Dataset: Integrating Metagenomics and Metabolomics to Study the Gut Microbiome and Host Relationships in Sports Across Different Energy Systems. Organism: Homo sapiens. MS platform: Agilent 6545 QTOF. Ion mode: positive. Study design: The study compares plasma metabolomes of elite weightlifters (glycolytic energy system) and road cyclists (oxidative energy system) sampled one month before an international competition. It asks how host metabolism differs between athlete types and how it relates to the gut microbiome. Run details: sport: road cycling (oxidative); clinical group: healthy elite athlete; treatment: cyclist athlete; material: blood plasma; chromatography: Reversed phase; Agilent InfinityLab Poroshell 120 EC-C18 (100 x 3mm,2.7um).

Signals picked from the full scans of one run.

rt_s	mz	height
567	966.337	1.6e3
567	966.788	1.4e3
567	959.558	1.3e3
567	966.840	1.3e3
568	1079.126	8.1e3
568	1079.249	8.0e3
568	1079.189	7.9e3
568	1078.999	5.1e3
568	1015.710	4.3e3
568	1078.940	4.2e3
568	1015.999	3.3e3
568	1079.621	3.2e3
568	1078.878	3.0e3
568	1079.691	2.3e3
568	966.733	2.3e3
568	1088.681	2.1e3
568	959.445	1.8e3
568	959.221	1.7e3
568	1016.232	1.4e3
569	1015.766	4.8e3
569	1015.881	3.9e3
569	1015.827	3.7e3
569	1016.061	3.4e3
569	1071.246	2.0e3
569	959.276	1.9e3
569	433.331	1.9e3
569	1086.428	1.8e3
569	1071.373	1.8e3
569	1087.711	1.7e3
569	1070.932	1.3e3
570	1079.375	6.7e3
570	1079.560	4.3e3
570	1087.634	3.5e3
570	1015.944	3.2e3
570	1087.760	2.1e3
570	1072.992	1.4e3
570	1080.431	1.3e3
571	214.253	2.3e3
571	1070.995	1.4e3
572	72.946	1.8e3
572	1090.692	1.6e3
572	277.253	1.5e3
572	1072.814	1.3e3
573	1071.051	1.8e3
573	959.501	1.6e3
574	316.285	4.5e3
574	1071.305	1.9e3
575	1072.870	1.4e3
575	1087.667	1.3e3
577	417.265	5.8e3
577	1071.185	2.0e3
577	272.259	1.7e3
578	358.296	4.2e3
578	105.034	3.5e3
579	270.280	3.1e3
579	77.039	2.4e3
580	368.280	2.1e3
580	660.374	2.1e3
581	583.255	8.0e3
581	582.247	7.4e3
581	581.239	1.9e3
581	1023.357	1.3e3
583	295.227	2.0e3
583	1079.360	1.7e3
583	209.154	1.4e3
584	228.269	2.9e3
585	1015.826	1.5e3
587	109.101	1.6e3
588	102.055	1.3e3
590	585.270	2.0e3
590	243.005	1.5e3
590	516.309	1.3e3
590	1015.885	1.3e3
591	235.133	1.9e3
591	257.115	1.8e3
591	551.154	1.4e3
592	135.117	1.3e3
593	355.070	1.7e3
595	492.308	2.0e3
596	268.264	8.2e3
596	371.327	6.8e3
597	103.054	9.3e3
597	295.118	8.6e3
597	397.201	6.9e3
597	111.044	6.8e3
597	184.074	6.7e3
597	117.070	6.0e3
597	460.270	5.3e3
597	83.049	2.9e3
597	115.054	2.9e3
597	127.039	1.7e3
597	1087.197	1.7e3
597	217.123	1.5e3
597	99.044	1.4e3
597	535.255	1.3e3
597	277.253	1.3e3
598	147.065	9.4e3
598	104.062	9.2e3
598	105.070	8.3e3
598	133.065	7.4e3
